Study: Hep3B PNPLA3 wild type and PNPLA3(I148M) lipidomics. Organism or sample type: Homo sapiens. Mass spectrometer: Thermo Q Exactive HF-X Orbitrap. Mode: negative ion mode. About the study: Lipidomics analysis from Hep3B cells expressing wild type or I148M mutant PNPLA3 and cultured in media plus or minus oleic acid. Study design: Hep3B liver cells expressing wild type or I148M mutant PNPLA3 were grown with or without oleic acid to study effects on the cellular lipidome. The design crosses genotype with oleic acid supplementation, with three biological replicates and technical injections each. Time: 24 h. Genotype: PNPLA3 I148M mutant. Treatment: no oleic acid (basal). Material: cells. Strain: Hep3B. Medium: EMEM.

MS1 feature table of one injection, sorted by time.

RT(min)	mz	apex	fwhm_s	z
18.30	692.6569	4.5e4	8	-
18.32	1445.9463	2.4e5	14	1
18.32	1467.9288	6.0e4	8	1
18.32	697.4640	5.7e4	9	2
18.32	1485.9018	3.8e4	10	1
18.35	696.6516	2.1e5	5	1
18.35	764.6396	1.1e5	5	1
18.39	248.8893	4.4e4	65	-
18.39	987.7642	3.5e4	4	-
18.41	706.6726	1.8e5	4	1
18.41	234.9292	8.1e4	171	-
18.41	1511.9172	7.1e4	8	1
18.41	774.6604	6.3e4	4	-
18.41	1493.9432	3.6e4	13	1
18.42	735.5820	2.3e5	157	-
18.42	1443.9301	1.9e5	10	1
18.42	955.7100	1.2e5	19	1
18.42	1013.7799	1.0e5	8	1
18.42	1579.9045	4.0e4	10	1
18.44	1471.9628	2.4e5	15	1
18.44	1039.7955	1.5e5	7	1
18.44	710.4717	8.6e4	7	2
18.44	1023.6971	4.5e4	17	1
18.45	1383.9326	1.2e5	9	-
18.45	1385.9384	4.4e4	11	-
18.45	741.5690	4.1e4	85	-
18.48	748.6823	5.7e4	4	1
18.48	842.6666	5.5e4	7	-
18.50	737.5808	9.6e4	147	-
18.50	1384.9369	8.4e4	11	-
18.50	210.8837	4.1e4	6	-
18.51	1469.9455	1.3e5	10	1
18.53	538.5288	9.1e4	87	-
18.53	248.9450	5.2e4	36	-
18.53	1451.9777	4.5e4	8	-
18.54	1538.9362	4.6e4	8	-
18.54	716.6166	3.8e4	16	-
18.56	1409.9490	2.0e5	9	1
18.56	670.6277	6.4e4	5	-
18.56	1346.9198	6.0e4	13	-
18.56	1431.9296	3.7e4	13	-
18.57	723.4787	5.0e4	14	2
18.57	874.6935	3.6e4	22	1
18.59	706.6729	6.1e4	6	-
18.60	916.7027	1.2e5	21	-
18.62	595.5676	4.5e4	74	-
18.63	836.6434	9.8e4	5	1
18.63	1345.9159	7.8e4	11	-
18.63	890.6874	7.5e4	19	1
18.65	537.5254	2.5e5	106	-
18.65	739.6577	2.3e5	5	1
18.65	676.6606	1.5e5	5	-
18.65	1497.9776	1.1e5	11	1
18.65	917.7054	7.6e4	16	1
18.65	1393.9139	7.1e4	11	1
18.65	280.9830	6.7e4	113	-
18.65	848.6754	5.0e4	29	-
18.66	1435.9673	1.7e5	9	1
18.68	1457.9473	3.7e4	7	-
18.69	748.6189	5.2e4	127	-
18.69	1555.9068	5.0e4	11	1
18.71	1419.9299	2.3e5	11	1
18.71	1487.9188	8.0e4	8	1
18.71	698.4717	7.7e4	10	2
18.72	1011.8125	4.6e4	26	1
18.77	839.6191	7.5e4	27	-
18.78	1649.9067	4.6e4	10	1
18.78	1507.9151	3.9e4	10	1
18.78	820.7407	3.8e4	8	-
18.78	816.6086	3.5e4	54	-
18.78	1017.8371	3.5e4	38	-
18.79	859.5883	1.9e5	89	-
18.79	861.5926	5.5e4	36	-
18.79	736.9893	4.7e4	7	-
18.79	582.5313	4.0e4	52	-
18.81	1513.9329	1.5e5	9	1
18.81	711.4796	1.5e5	10	2
18.81	1495.9612	9.3e4	8	1
18.81	1581.9206	7.0e4	10	1
18.82	1007.8975	4.6e4	35	-
18.84	856.6811	1.0e5	6	1
18.84	473.2825	9.9e4	24	-
18.84	812.5856	4.5e4	69	-
18.87	551.5410	2.0e5	96	1
18.87	860.5913	1.2e5	89	-
18.87	724.4872	1.0e5	9	2
18.87	1385.9491	9.6e4	12	1
18.87	720.5901	5.2e4	15	-
18.87	311.2230	4.1e4	16	-
18.87	297.1622	3.7e4	95	-
18.88	1539.9494	1.4e5	8	1
18.88	1608.9383	6.2e4	9	1
18.88	1675.9238	4.4e4	9	1
18.90	724.6846	7.8e4	6	-
18.90	830.5931	4.7e4	77	-
18.90	315.2540	3.8e4	77	-
18.90	1533.9271	3.7e4	11	-
18.91	694.6730	5.3e4	6	-
18.93	339.1999	1.1e5	274	-
18.94	1607.9362	6.4e4	10	-
